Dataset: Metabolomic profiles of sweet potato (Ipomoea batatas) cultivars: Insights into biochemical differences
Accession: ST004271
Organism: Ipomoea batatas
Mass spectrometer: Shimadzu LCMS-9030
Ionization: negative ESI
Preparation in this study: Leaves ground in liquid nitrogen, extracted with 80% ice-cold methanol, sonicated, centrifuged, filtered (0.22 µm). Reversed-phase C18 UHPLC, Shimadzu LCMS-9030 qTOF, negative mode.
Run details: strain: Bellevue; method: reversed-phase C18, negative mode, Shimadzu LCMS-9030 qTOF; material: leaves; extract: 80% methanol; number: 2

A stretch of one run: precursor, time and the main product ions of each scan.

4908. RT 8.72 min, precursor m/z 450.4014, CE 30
data = {185.0224: 2, 281.2491: 23, 282.2526: 100}

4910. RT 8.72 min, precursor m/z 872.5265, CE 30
data = {100.9332: 68, 130.9440: 100}

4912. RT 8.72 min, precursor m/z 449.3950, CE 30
data = {185.0224: 2, 281.1915: 1, 281.2489: 100, 281.3493: 1}

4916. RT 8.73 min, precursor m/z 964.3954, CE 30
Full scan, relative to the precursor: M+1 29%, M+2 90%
data = {112.1536: 100, 423.2517: 53, 472.5946: 28}

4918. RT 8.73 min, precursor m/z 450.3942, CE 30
data = {185.0219: 2, 281.2491: 23, 282.2028: 1, 282.2524: 100, 282.3486: 3}

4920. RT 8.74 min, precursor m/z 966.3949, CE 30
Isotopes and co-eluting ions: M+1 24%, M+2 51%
data = {449.2644: 100}

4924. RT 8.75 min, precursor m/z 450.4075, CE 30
data = {110.9860: 1, 185.0220: 2, 281.2490: 23, 282.2523: 100, 282.3355: 1}

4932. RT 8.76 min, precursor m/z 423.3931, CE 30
data = {110.9852: 2, 167.0114: 6, 185.0218: 1, 255.2331: 100}

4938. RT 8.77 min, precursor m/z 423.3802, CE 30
data = {110.9852: 3, 167.0112: 7, 185.0233: 2, 255.2331: 100, 255.3202: 1, 255.7752: 1}

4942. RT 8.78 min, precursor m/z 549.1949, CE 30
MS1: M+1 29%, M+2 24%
data = {164.9049: 100, 178.8859: 52, 178.9201: 38, 193.9067: 88, 423.2540: 52, 549.1932: 81}

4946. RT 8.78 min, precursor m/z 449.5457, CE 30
data = {185.0219: 2, 281.2489: 100, 281.3502: 3}

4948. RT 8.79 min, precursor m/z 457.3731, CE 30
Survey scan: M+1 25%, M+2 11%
data = {313.2593: 20, 385.3148: 100, 386.1588: 5, 457.3718: 49}

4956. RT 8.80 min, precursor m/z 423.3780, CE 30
data = {110.9849: 2, 167.0114: 6, 185.0211: 2, 255.2331: 100}

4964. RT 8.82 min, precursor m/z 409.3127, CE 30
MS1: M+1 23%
data = {409.3120: 100}

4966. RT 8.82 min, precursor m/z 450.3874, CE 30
data = {167.0122: 1, 185.0217: 1, 281.2494: 23, 282.2523: 100, 282.3408: 3}

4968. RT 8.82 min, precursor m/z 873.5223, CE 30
data = {100.9330: 76, 130.9433: 56, 281.2567: 31, 395.1243: 20, 423.2531: 87, 449.2681: 100}

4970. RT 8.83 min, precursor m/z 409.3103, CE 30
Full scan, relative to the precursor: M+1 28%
data = {335.2407: 5, 409.3117: 100}

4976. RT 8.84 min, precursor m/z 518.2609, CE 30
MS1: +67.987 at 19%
data = {281.2478: 27, 282.2529: 100}

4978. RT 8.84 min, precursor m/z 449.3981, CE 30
data = {167.0110: 2, 185.0222: 1, 281.2488: 100, 281.3490: 2}

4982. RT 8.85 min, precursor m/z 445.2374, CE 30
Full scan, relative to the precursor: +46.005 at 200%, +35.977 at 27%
data = {277.2180: 100, 405.8791: 11}

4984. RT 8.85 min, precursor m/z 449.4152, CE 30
data = {110.9857: 1, 167.0110: 2, 185.0225: 2, 281.2490: 100}

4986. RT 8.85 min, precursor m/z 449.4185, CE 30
data = {110.9850: 1, 167.0118: 2, 185.0223: 2, 281.2489: 100}

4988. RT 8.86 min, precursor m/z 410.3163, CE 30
data = {336.2399: 6, 410.3153: 100}

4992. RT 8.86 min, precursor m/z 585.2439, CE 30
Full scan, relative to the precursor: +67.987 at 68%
data = {281.2488: 100, 449.2693: 44}

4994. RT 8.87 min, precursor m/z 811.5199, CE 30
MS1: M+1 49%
data = {708.4236: 100}

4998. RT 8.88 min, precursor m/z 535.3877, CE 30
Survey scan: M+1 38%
data = {489.3806: 100}

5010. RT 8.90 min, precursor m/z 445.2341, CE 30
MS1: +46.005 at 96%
data = {277.2175: 100}

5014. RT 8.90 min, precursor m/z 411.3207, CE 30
data = {163.0418: 10, 200.1116: 5, 411.3190: 100}

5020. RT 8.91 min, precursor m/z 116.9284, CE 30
data = {100.9242: 100}

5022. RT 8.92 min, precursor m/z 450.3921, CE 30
data = {110.9860: 3, 167.0113: 7, 168.0149: 1, 185.0212: 1, 281.2491: 23, 282.1876: 1, 282.2523: 100, 282.3456: 3}

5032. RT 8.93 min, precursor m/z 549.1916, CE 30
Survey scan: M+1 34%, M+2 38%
data = {164.9068: 37, 193.9088: 100, 194.9144: 91}

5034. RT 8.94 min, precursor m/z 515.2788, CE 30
data = {279.2335: 10, 347.2593: 100}

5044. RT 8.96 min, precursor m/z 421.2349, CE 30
data = {185.0217: 100}

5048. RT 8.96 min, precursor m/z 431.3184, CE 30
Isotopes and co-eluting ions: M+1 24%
data = {117.0339: 100, 135.0438: 15, 152.9967: 18, 431.3209: 65}

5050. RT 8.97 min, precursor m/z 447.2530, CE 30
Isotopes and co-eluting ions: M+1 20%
data = {279.2329: 100}

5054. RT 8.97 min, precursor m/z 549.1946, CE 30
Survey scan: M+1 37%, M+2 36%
data = {164.9056: 100, 194.9161: 53, 481.3079: 68, 549.1933: 87}

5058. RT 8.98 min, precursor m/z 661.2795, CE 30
data = {152.9944: 100, 171.0063: 69, 172.0070: 19, 255.2347: 34, 433.2362: 33, 661.2737: 46}

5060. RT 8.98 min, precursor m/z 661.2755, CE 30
data = {152.9955: 100, 171.0064: 80, 255.2345: 68, 433.2357: 58, 661.2838: 19}

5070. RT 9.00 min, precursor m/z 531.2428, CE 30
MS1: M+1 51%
data = {234.9708: 15, 281.2489: 11, 474.5818: 6, 531.2444: 100}

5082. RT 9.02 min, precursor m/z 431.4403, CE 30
data = {117.0051: 1, 117.0342: 100, 117.0917: 1, 117.0998: 1, 117.1069: 1, 117.1154: 1, 135.0437: 3, 161.0240: 12, 267.2701: 2, 389.3068: 6, 431.4384: 1}

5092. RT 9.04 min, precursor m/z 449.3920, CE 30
data = {110.9850: 2, 167.0112: 5, 185.0225: 1, 281.2488: 100, 281.3526: 6, 281.8552: 1}

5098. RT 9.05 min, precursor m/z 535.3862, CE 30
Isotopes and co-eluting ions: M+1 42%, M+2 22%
data = {489.3834: 100}

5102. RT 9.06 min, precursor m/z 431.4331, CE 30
data = {117.0033: 1, 117.0343: 100, 117.0920: 1, 117.0988: 1, 117.1074: 1, 135.0458: 6, 161.0244: 13, 267.2693: 3, 389.3035: 3, 389.3135: 2}

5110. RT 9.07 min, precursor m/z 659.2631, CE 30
data = {152.9959: 100, 171.0065: 28, 431.2177: 28}

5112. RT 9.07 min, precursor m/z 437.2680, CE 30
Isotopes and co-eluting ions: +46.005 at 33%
data = {187.3229: 6, 196.6617: 7, 269.2485: 100}

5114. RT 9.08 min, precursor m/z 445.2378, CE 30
data = {277.2170: 100}

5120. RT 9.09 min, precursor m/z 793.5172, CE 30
data = {793.5147: 100}

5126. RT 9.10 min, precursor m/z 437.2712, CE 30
data = {269.2495: 100}

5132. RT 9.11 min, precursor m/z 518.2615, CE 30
data = {282.2529: 100}

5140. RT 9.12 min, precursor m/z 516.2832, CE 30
data = {179.0381: 7, 347.2570: 23, 348.2629: 100, 349.7091: 9}

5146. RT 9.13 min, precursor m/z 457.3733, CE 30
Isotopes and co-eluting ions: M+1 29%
data = {313.2567: 20, 331.2683: 8, 385.3139: 100, 386.3388: 4, 457.3720: 56}
